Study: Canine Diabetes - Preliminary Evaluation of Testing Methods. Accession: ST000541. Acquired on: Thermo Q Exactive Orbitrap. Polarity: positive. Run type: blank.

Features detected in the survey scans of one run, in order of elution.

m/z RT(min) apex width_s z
142.0860 0.13 3.4e5 14 -
98.0601 0.13 2.9e5 26 -
113.5286 0.13 1.1e5 16 -
106.5389 0.13 8.4e4 6 -
161.0497 0.13 1.3e5 12 -
105.0334 0.13 8.9e4 26 -
76.0393 0.13 2.0e5 15 -
156.1383 0.13 8.2e4 12 -
126.0386 0.13 7.3e4 5 -
108.0444 0.14 3.0e5 14 -
96.0444 0.14 2.0e5 21 -
217.9977 0.14 1.2e5 10 -
156.1459 0.14 1.0e5 17 -
129.9794 0.14 9.3e4 28 -
195.1225 0.14 8.1e4 12 -
141.0657 0.14 7.2e4 28 -
94.0651 0.14 2.1e5 23 -
88.0474 0.14 1.4e5 13 -
100.1120 0.14 1.3e5 15 -
168.1015 0.14 1.2e5 22 -
255.9432 0.14 7.3e4 8 -
135.0552 0.14 6.5e4 4 -
100.0756 0.14 4.4e5 29 -
136.0392 0.14 1.1e5 17 -
171.1739 0.15 4.7e5 15 -
105.0448 0.15 9.0e4 14 -
132.0570 0.15 8.7e4 7 -
104.5232 0.15 8.0e4 4 -
98.0236 0.15 8.7e4 26 -
94.0054 0.15 3.4e5 16 -
101.0960 0.15 2.1e5 17 -
154.0860 0.15 1.5e5 26 -
101.0705 0.15 1.5e5 1 -
119.0702 0.15 9.5e4 18 -
115.5385 0.15 7.7e4 7 -
130.0862 0.16 5.2e5 18 -
157.1584 0.16 5.0e5 13 -
128.1069 0.16 2.4e5 29 -
163.0453 0.16 1.6e5 20 -
151.0962 0.16 1.2e5 33 -
91.5423 0.16 8.9e4 9 -
112.1120 0.16 7.7e4 20 -
122.0600 0.16 3.3e5 32 -
120.0441 0.16 1.1e5 10 -
98.0681 0.16 8.1e4 12 -
140.0345 0.16 8.0e4 27 -
116.1069 0.17 5.0e5 34 -
183.1739 0.17 3.3e5 29 -
121.1010 0.17 3.1e5 28 -
84.0444 0.17 2.7e5 22 -
114.0993 0.17 1.9e5 15 -
73.0648 0.17 1.6e5 17 -
135.0802 0.17 1.4e5 22 -
144.1381 0.17 1.4e5 33 -
216.1586 0.17 1.1e5 28 -
97.1012 0.17 4.3e5 19 -
167.1427 0.17 4.1e5 30 -
109.0648 0.17 3.6e5 29 -
112.0392 0.17 3.5e5 24 -
213.1843 0.17 3.3e5 32 -
112.0756 0.17 3.3e5 30 -
111.1167 0.17 3.2e5 25 -
126.0548 0.17 3.1e5 27 -
149.0359 0.17 2.6e5 20 -
126.0913 0.17 2.6e5 26 -
140.1148 0.17 1.8e5 25 -
114.0629 0.17 1.8e5 21 -
93.0699 0.17 1.8e5 21 -
213.1481 0.17 1.7e5 32 -
100.0837 0.17 1.6e5 12 -
100.0292 0.17 1.3e5 28 -
197.1167 0.17 1.3e5 33 -
84.0808 0.17 1.1e5 21 -
147.0299 0.17 7.1e4 1 -
185.9888 0.17 6.6e4 9 -
185.1168 0.17 4.8e5 32 -
158.1254 0.17 3.3e5 23 -
181.1218 0.17 2.9e5 42 -
115.0502 0.17 2.4e5 28 -
131.9740 0.17 1.8e5 32 -
149.0958 0.17 1.6e5 28 -
133.0415 0.17 1.4e5 16 -
134.0542 0.18 8.9e4 10 -
115.0575 0.18 1.7e5 22 -
199.2051 0.18 1.6e5 23 -
120.0387 0.18 1.4e5 10 -
156.0653 0.18 1.2e5 32 -
136.0520 0.18 8.2e4 24 -
176.9716 0.18 4.7e5 33 -
137.1323 0.18 3.9e5 26 -
107.0855 0.18 3.0e5 22 -
144.1016 0.18 2.4e5 17 -
95.0491 0.18 2.2e5 27 -
123.0552 0.18 2.1e5 26 -
118.0498 0.18 2.0e5 31 -
193.1199 0.18 1.4e5 25 -
185.1895 0.19 3.1e5 17 -
151.1115 0.19 2.6e5 32 -
156.1098 0.19 1.3e5 31 -
142.0613 0.19 1.2e5 18 -
135.0657 0.19 8.8e4 24 -
163.0753 0.19 7.8e4 24 -
98.0964 0.19 7.3e4 22 -
186.9559 0.19 3.5e5 33 -
100.0473 0.19 1.2e5 23 -
124.1200 0.19 1.1e5 19 -
175.0961 0.19 8.9e4 28 -
107.0491 0.19 3.7e5 17 -
187.1325 0.19 2.1e5 31 -
148.0390 0.19 1.3e5 23 -
147.0568 0.19 1.0e5 20 -
269.2468 0.19 8.1e4 28 -
113.0308 0.19 7.6e4 8 -
100.0392 0.20 4.4e5 34 -
163.0516 0.20 1.6e5 19 -
165.1271 0.20 1.3e5 32 -
158.1173 0.20 1.3e5 20 -
96.0025 0.20 1.0e5 18 -
179.1426 0.20 8.6e4 16 -
188.1641 0.20 1.2e5 29 -
135.0438 0.20 1.2e5 26 -
70.0652 0.20 8.5e4 22 -
186.1120 0.20 7.1e4 24 -
126.0625 0.20 7.0e4 17 -
123.0803 0.21 4.7e5 31 -
159.1013 0.21 4.5e5 28 -
137.0960 0.21 3.3e5 32 -
172.1409 0.21 2.3e5 29 -
227.1999 0.21 2.3e5 30 -
104.0341 0.21 1.9e5 33 -
197.1895 0.21 1.6e5 27 -
103.0946 0.21 8.5e4 27 -
169.1583 0.21 4.8e5 24 -
131.1064 0.21 4.4e5 28 -
145.1220 0.21 4.2e5 31 -
103.0752 0.21 3.8e5 23 -
195.1373 0.21 1.7e5 37 -
149.1323 0.21 1.5e5 31 -
140.0781 0.21 9.4e4 20 -
170.0808 0.21 9.1e4 27 -
144.0730 0.21 8.1e4 25 -
239.1997 0.21 7.0e4 7 -
88.0393 0.21 4.2e5 28 -
105.0546 0.21 8.9e4 16 -
174.1485 0.22 1.5e5 25 -
142.0497 0.22 1.1e5 29 -
81.0335 0.22 7.8e4 25 -
118.0577 0.22 7.0e4 8 -
183.1376 0.22 4.3e5 32 -
103.0389 0.22 4.0e5 67 -
135.1166 0.22 2.5e5 26 -
130.1225 0.22 2.1e5 30 -
188.1278 0.22 1.8e5 23 -
165.1635 0.22 1.2e5 28 -
128.0340 0.22 8.7e4 22 -
133.0646 0.22 7.6e4 17 -
89.0597 0.23 3.6e5 19 -
181.1582 0.23 2.2e5 31 -
160.0965 0.23 2.1e5 23 -
174.1122 0.23 2.1e5 21 -
173.1532 0.23 1.6e5 31 -
79.0542 0.23 1.2e5 20 -
187.0960 0.23 1.0e5 28 -
119.0852 0.23 8.2e4 27 -
145.0856 0.23 4.5e5 29 -
151.1478 0.23 2.3e5 27 -
128.0780 0.23 2.3e5 22 -
142.0941 0.23 2.1e5 23 -
202.1432 0.23 1.4e5 29 -
195.1739 0.23 1.4e5 32 -
172.0963 0.23 1.2e5 27 -
133.0857 0.23 1.1e5 26 -
172.1328 0.23 9.6e4 30 -
161.0724 0.23 9.4e4 17 -
187.1688 0.23 8.1e4 27 -
102.0549 0.23 5.4e5 32 -
122.0366 0.23 1.2e5 17 -
87.0804 0.23 1.2e5 18 -
207.1354 0.23 1.1e5 25 -
203.0334 0.24 2.4e5 24 -
125.0233 0.24 2.2e5 31 -
179.0683 0.24 1.4e5 25 -
125.1324 0.24 1.2e5 17 -
172.1045 0.24 8.5e4 24 -
193.1582 0.24 8.1e4 25 -
225.1478 0.24 6.8e4 24 -
167.1063 0.24 4.8e5 49 -
160.1329 0.24 1.4e5 18 -
96.0888 0.24 8.5e4 17 -
177.1634 0.24 7.3e4 25 -
213.1115 0.24 7.3e4 25 -
89.0790 0.24 6.6e4 21 -
141.0545 0.24 3.2e5 31 -
173.1169 0.24 3.1e5 32 -
135.0205 0.24 1.5e5 16 -
131.9296 0.24 9.3e4 26 -
173.9846 0.24 6.5e4 20 -
199.1324 0.25 2.5e5 32 -
73.0284 0.25 2.1e5 22 -
201.1480 0.25 1.6e5 31 -
